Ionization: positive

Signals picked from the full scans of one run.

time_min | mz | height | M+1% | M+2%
70.44 | 832.0 | 3.0e5 | - | -
70.44 | 782.3 | 3.0e5 | - | -
70.44 | 888.0 | 2.9e5 | - | -
70.44 | 847.9 | 2.7e5 | - | -
70.44 | 486.0 | 2.1e5 | - | -
70.44 | 463.1 | 2.0e5 | - | -
70.49 | 667.7 | 4.1e5 | 57 | -
70.49 | 826.3 | 4.0e5 | - | -
70.49 | 828.4 | 3.2e5 | - | -
70.49 | 637.6 | 3.2e5 | - | -
70.49 | 912.3 | 3.1e5 | - | -
70.49 | 675.7 | 2.9e5 | - | -
70.49 | 706.3 | 2.9e5 | - | -
70.49 | 703.9 | 2.8e5 | - | -
70.49 | 1117.6 | 2.8e5 | - | -
70.49 | 660.9 | 2.8e5 | - | -
70.49 | 806.2 | 2.7e5 | - | -
70.49 | 688.0 | 2.6e5 | - | -
70.49 | 718.9 | 2.5e5 | - | -
70.49 | 654.5 | 2.5e5 | - | -
70.49 | 861.2 | 2.4e5 | - | -
70.49 | 535.4 | 2.3e5 | - | -
70.49 | 813.6 | 2.3e5 | - | -
70.49 | 937.9 | 2.0e5 | - | -
70.49 | 858.5 | 1.9e5 | - | -
70.49 | 817.5 | 1.9e5 | - | -
70.54 | 648.5 | 3.8e5 | - | -
70.54 | 571.6 | 3.8e5 | - | -
70.54 | 577.3 | 3.6e5 | - | -
70.54 | 666.6 | 3.6e5 | - | -
70.54 | 404.5 | 3.4e5 | - | -
70.54 | 593.9 | 3.0e5 | - | -
70.54 | 627.6 | 3.0e5 | - | -
70.54 | 660.2 | 2.9e5 | - | -
70.54 | 694.4 | 2.7e5 | - | -
70.54 | 717.2 | 2.5e5 | 68 | -
70.54 | 530.1 | 2.5e5 | - | -
70.54 | 929.7 | 2.4e5 | - | -
70.54 | 465.3 | 2.1e5 | - | -
70.54 | 448.2 | 2.0e5 | - | -
